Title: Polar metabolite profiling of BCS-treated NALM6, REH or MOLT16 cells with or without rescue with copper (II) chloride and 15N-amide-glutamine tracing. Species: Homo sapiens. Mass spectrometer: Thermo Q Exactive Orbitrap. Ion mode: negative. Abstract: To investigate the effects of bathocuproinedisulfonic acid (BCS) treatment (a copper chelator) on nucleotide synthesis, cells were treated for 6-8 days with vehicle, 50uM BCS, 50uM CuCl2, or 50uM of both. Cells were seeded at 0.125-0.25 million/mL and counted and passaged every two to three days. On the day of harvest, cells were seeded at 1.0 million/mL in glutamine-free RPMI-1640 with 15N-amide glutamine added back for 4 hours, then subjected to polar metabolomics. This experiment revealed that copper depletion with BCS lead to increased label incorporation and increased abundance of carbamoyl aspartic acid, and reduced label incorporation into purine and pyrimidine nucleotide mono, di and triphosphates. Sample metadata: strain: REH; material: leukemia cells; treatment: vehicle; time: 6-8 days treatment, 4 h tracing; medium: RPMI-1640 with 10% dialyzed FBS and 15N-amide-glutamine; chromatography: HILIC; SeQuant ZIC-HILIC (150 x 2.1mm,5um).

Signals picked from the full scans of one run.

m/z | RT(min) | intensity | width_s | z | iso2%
195.052 | 8.87 | 1.3e6 | 9 | - | -
426.938 | 8.87 | 1.3e6 | 3 | 1 | 10
292.073 | 8.87 | 1.2e6 | 12 | 1 | 46
563.949 | 8.87 | 1.1e6 | 3 | 1 | -
350.976 | 8.87 | 1.1e6 | 3 | - | -
323.063 | 8.87 | 1.0e6 | 15 | 1 | -
213.983 | 8.87 | 1.0e6 | 9 | - | -
261.062 | 8.87 | 9.8e5 | 22 | - | -
269.015 | 8.87 | 9.7e5 | 3 | - | -
351.038 | 8.87 | 9.2e5 | 3 | 1 | 16
380.065 | 8.87 | 8.6e5 | 3 | - | -
145.062 | 8.87 | 8.4e5 | 7 | - | -
279.054 | 8.87 | 8.3e5 | 3 | - | -
352.058 | 8.87 | 8.2e5 | 3 | - | -
381.049 | 8.87 | 8.2e5 | 9 | 1 | -
229.978 | 8.87 | 7.9e5 | 3 | - | -
191.038 | 8.87 | 7.4e5 | 7 | - | -
369.085 | 8.87 | 7.1e5 | 4 | 1 | -
125.026 | 8.87 | 7.1e5 | 10 | - | -
540.988 | 8.87 | 7.0e5 | 4 | - | -
163.075 | 8.87 | 7.0e5 | 9 | - | -
181.993 | 8.87 | 6.6e5 | 4 | - | -
357.068 | 8.87 | 6.4e5 | 10 | 1 | -
215.057 | 8.87 | 6.3e5 | 6 | - | -
128.001 | 8.87 | 6.2e5 | 9 | - | -
562.953 | 8.87 | 6.0e5 | 3 | - | -
306.052 | 8.87 | 5.8e5 | 3 | - | -
409.100 | 8.87 | 5.7e5 | 17 | 1 | -
138.004 | 8.87 | 5.5e5 | 4 | - | -
318.052 | 8.87 | 5.5e5 | 4 | - | -
377.054 | 8.87 | 5.4e5 | 11 | - | -
262.057 | 8.87 | 5.3e5 | 16 | 1 | -
382.068 | 8.87 | 5.3e5 | 13 | - | -
325.042 | 8.87 | 5.3e5 | 7 | - | -
345.028 | 8.87 | 5.2e5 | 6 | - | -
235.047 | 8.87 | 5.2e5 | 10 | - | -
382.081 | 8.87 | 4.7e5 | 16 | - | -
438.094 | 8.87 | 4.6e5 | 3 | - | -
578.949 | 8.87 | 4.6e5 | 3 | - | -
451.091 | 8.87 | 4.5e5 | 3 | - | -
319.032 | 8.87 | 4.3e5 | 6 | - | -
275.980 | 8.87 | 4.3e5 | 4 | - | -
321.064 | 8.87 | 4.2e5 | 3 | - | -
245.972 | 8.87 | 4.2e5 | 3 | - | -
367.069 | 8.87 | 4.1e5 | 3 | - | -
185.988 | 8.87 | 4.1e5 | 6 | - | -
382.966 | 8.87 | 4.0e5 | 3 | - | -
201.042 | 8.87 | 4.0e5 | 7 | - | -
277.038 | 8.87 | 3.8e5 | 4 | - | -
222.993 | 8.87 | 3.8e5 | 3 | - | -
375.999 | 8.87 | 3.7e5 | 4 | - | -
379.069 | 8.87 | 3.6e5 | 3 | - | -
287.041 | 8.87 | 3.6e5 | 15 | - | -
506.982 | 8.87 | 3.5e5 | 4 | - | -
238.979 | 8.87 | 3.5e5 | 3 | - | -
197.809 | 8.87 | 3.4e5 | 4 | - | -
397.079 | 8.87 | 3.4e5 | 4 | - | -
293.069 | 8.87 | 3.3e5 | 3 | - | -
143.037 | 8.87 | 3.3e5 | 9 | - | -
137.037 | 8.87 | 3.2e5 | 9 | - | -
391.090 | 8.87 | 3.2e5 | 6 | - | -
263.022 | 8.87 | 3.1e5 | 3 | - | -
291.054 | 8.87 | 3.1e5 | 3 | - | -
145.025 | 8.87 | 3.1e5 | 6 | - | -
437.075 | 8.87 | 3.1e5 | 3 | - | -
123.010 | 8.87 | 3.0e5 | 10 | - | -
176.029 | 8.87 | 3.0e5 | 9 | - | -
284.042 | 8.87 | 3.0e5 | 10 | - | -
350.042 | 8.87 | 2.9e5 | 6 | - | -
305.033 | 8.87 | 2.9e5 | 7 | - | -
166.016 | 8.87 | 2.8e5 | 9 | - | -
362.054 | 8.87 | 2.8e5 | 7 | - | -
116.009 | 8.87 | 2.7e5 | 9 | - | -
159.031 | 8.87 | 2.7e5 | 9 | - | -
170.011 | 8.87 | 2.6e5 | 7 | - | -
268.018 | 8.87 | 2.6e5 | 3 | - | -
275.042 | 8.87 | 2.6e5 | 3 | - | -
293.052 | 8.87 | 2.5e5 | 3 | - | -
166.055 | 8.87 | 2.5e5 | 9 | - | -
345.068 | 8.87 | 2.5e5 | 10 | - | -
210.984 | 8.87 | 2.5e5 | 9 | - | -
193.036 | 8.87 | 2.5e5 | 9 | - | -
323.044 | 8.87 | 2.5e5 | 3 | - | -
223.047 | 8.87 | 2.4e5 | 3 | - | -
289.038 | 8.87 | 2.4e5 | 3 | - | -
479.086 | 8.87 | 2.4e5 | 4 | - | -
233.031 | 8.87 | 2.4e5 | 3 | - | -
390.038 | 8.87 | 2.3e5 | 6 | - | -
469.101 | 8.87 | 2.2e5 | 6 | - | -
265.038 | 8.87 | 2.2e5 | 3 | - | -
410.961 | 8.87 | 2.2e5 | 9 | - | -
172.027 | 8.87 | 2.1e5 | 18 | - | -
379.089 | 8.87 | 2.0e5 | 3 | - | -
351.012 | 8.87 | 2.0e5 | 6 | - | -
78.959 | 8.87 | 2.0e5 | 6 | - | -
350.054 | 8.87 | 1.9e5 | 4 | - | -
396.084 | 8.87 | 1.9e5 | 6 | - | -
465.105 | 8.87 | 1.9e5 | 12 | - | -
305.016 | 8.87 | 1.9e5 | 4 | - | -
349.998 | 8.87 | 1.8e5 | 4 | - | -
137.026 | 8.87 | 1.8e5 | 16 | - | -
561.971 | 8.87 | 1.8e5 | 4 | - | -
409.080 | 8.87 | 1.7e5 | 3 | - | -
393.001 | 8.87 | 1.6e5 | 3 | - | -
101.025 | 8.92 | 1.7e6 | 10 | - | -
154.064 | 8.92 | 4.1e5 | 7 | - | -
255.993 | 8.92 | 2.9e5 | 4 | - | -
148.035 | 8.92 | 2.9e5 | 9 | - | -
136.042 | 8.92 | 2.3e5 | 10 | - | -
440.095 | 8.92 | 2.1e5 | 12 | - | -
407.084 | 8.92 | 1.6e5 | 9 | - | -
334.078 | 9.00 | 1.2e6 | 7 | - | -
291.037 | 9.00 | 1.0e6 | 4 | - | -
355.052 | 9.00 | 6.4e5 | 15 | - | -
309.047 | 9.00 | 6.3e5 | 4 | - | -
320.063 | 9.00 | 4.9e5 | 19 | - | -
346.057 | 9.00 | 4.9e5 | 9 | - | -
255.993 | 9.00 | 4.2e5 | 6 | - | -
226.014 | 9.00 | 3.9e5 | 4 | - | -
321.081 | 9.00 | 3.4e5 | 15 | - | -
348.051 | 9.00 | 3.2e5 | 9 | - | -
371.047 | 9.00 | 3.2e5 | 15 | - | -
381.085 | 9.00 | 2.8e5 | 9 | - | -
302.052 | 9.00 | 2.3e5 | 20 | 1 | -
402.014 | 9.00 | 2.1e5 | 9 | - | -
281.471 | 9.00 | 2.0e5 | 7 | - | -
378.068 | 9.00 | 1.9e5 | 23 | - | -
320.965 | 9.00 | 1.9e5 | 12 | - | -
523.100 | 9.00 | 1.6e5 | 9 | - | -
325.059 | 9.00 | 1.6e5 | 11 | - | -
247.047 | 9.02 | 5.3e5 | 19 | 1 | -
337.043 | 9.02 | 2.6e6 | 5 | - | -
168.014 | 9.02 | 2.0e6 | 15 | - | -
435.079 | 9.02 | 1.6e6 | 9 | 1 | -
383.048 | 9.02 | 1.4e6 | 7 | 1 | -
168.045 | 9.02 | 1.4e6 | 4 | - | -
335.063 | 9.02 | 7.4e5 | 12 | - | -
343.042 | 9.02 | 5.6e5 | 9 | - | -
145.010 | 9.02 | 5.0e5 | 6 | - | -
419.065 | 9.02 | 4.9e5 | 9 | - | -
401.058 | 9.02 | 4.5e5 | 9 | - | -
408.060 | 9.02 | 3.9e5 | 15 | - | -
465.071 | 9.02 | 3.8e5 | 7 | - | -
121.031 | 9.02 | 3.5e5 | 22 | - | -
377.073 | 9.02 | 2.5e5 | 8 | - | -
143.109 | 9.02 | 2.1e5 | 13 | - | -
152.037 | 9.02 | 1.9e5 | 15 | - | -
166.056 | 9.05 | 2.0e5 | 7 | - | -
426.938 | 9.07 | 2.1e6 | 3 | 1 | 14
364.992 | 9.07 | 1.9e6 | 3 | - | -
363.039 | 9.07 | 1.7e6 | 4 | 1 | -
229.987 | 9.07 | 1.7e6 | 3 | - | -
276.988 | 9.07 | 1.4e6 | 3 | - | -
260.994 | 9.07 | 1.3e6 | 3 | - | -
586.994 | 9.07 | 9.2e5 | 3 | - | -
381.049 | 9.07 | 8.3e5 | 3 | 1 | -
303.975 | 9.07 | 6.9e5 | 3 | - | -
416.948 | 9.07 | 6.0e5 | 3 | - | -
275.980 | 9.07 | 6.0e5 | 3 | - | -
362.043 | 9.07 | 5.5e5 | 3 | - | -
409.044 | 9.07 | 4.8e5 | 6 | 1 | -
394.757 | 9.07 | 4.4e5 | 6 | - | -
321.986 | 9.07 | 3.8e5 | 3 | - | -
519.981 | 9.07 | 3.4e5 | 4 | - | -
275.014 | 9.07 | 3.1e5 | 3 | 1 | -
261.981 | 9.07 | 3.0e5 | 3 | - | -
698.080 | 9.07 | 2.8e5 | 9 | - | -
395.169 | 9.07 | 2.7e5 | 3 | - | -
398.957 | 9.07 | 2.6e5 | 4 | - | -
366.988 | 9.07 | 2.5e5 | 3 | - | -
426.071 | 9.07 | 2.0e5 | 4 | - | -
152.990 | 9.07 | 2.5e6 | 12 | - | -
138.988 | 9.07 | 1.9e6 | 6 | - | -
540.055 | 9.07 | 1.7e6 | 10 | 1 | 19
350.976 | 9.07 | 1.0e6 | 3 | - | -
348.063 | 9.07 | 8.2e5 | 7 | - | -
383.986 | 9.07 | 6.2e5 | 13 | - | -
155.001 | 9.07 | 5.2e5 | 7 | - | -
145.023 | 9.07 | 3.3e5 | 6 | - | -
181.993 | 9.07 | 3.3e5 | 4 | - | -
199.037 | 9.07 | 2.9e5 | 7 | - | -
278.999 | 9.07 | 2.8e5 | 8 | - | -
316.036 | 9.07 | 2.6e5 | 10 | - | -
333.028 | 9.07 | 2.3e5 | 6 | - | -
276.073 | 9.07 | 2.3e5 | 18 | - | -
407.064 | 9.07 | 2.1e5 | 12 | - | -
665.101 | 9.07 | 2.0e5 | 9 | - | -
156.014 | 9.07 | 1.8e5 | 12 | - | -
392.038 | 9.07 | 1.8e5 | 4 | - | -
273.093 | 9.07 | 1.8e5 | 40 | - | -
389.054 | 9.07 | 1.7e5 | 5 | - | -
565.945 | 9.07 | 1.6e5 | 12 | - | -
264.073 | 9.07 | 1.6e5 | 20 | - | -
89.025 | 9.10 | 1.6e6 | 15 | - | -
130.016 | 9.10 | 1.4e6 | 29 | - | -
75.009 | 9.10 | 9.8e5 | 12 | - | -
131.000 | 9.10 | 9.2e5 | 6 | - | -
88.004 | 9.10 | 6.4e5 | 7 | - | -
128.001 | 9.10 | 6.2e5 | 10 | - | -
148.035 | 9.10 | 4.5e5 | 7 | - | -
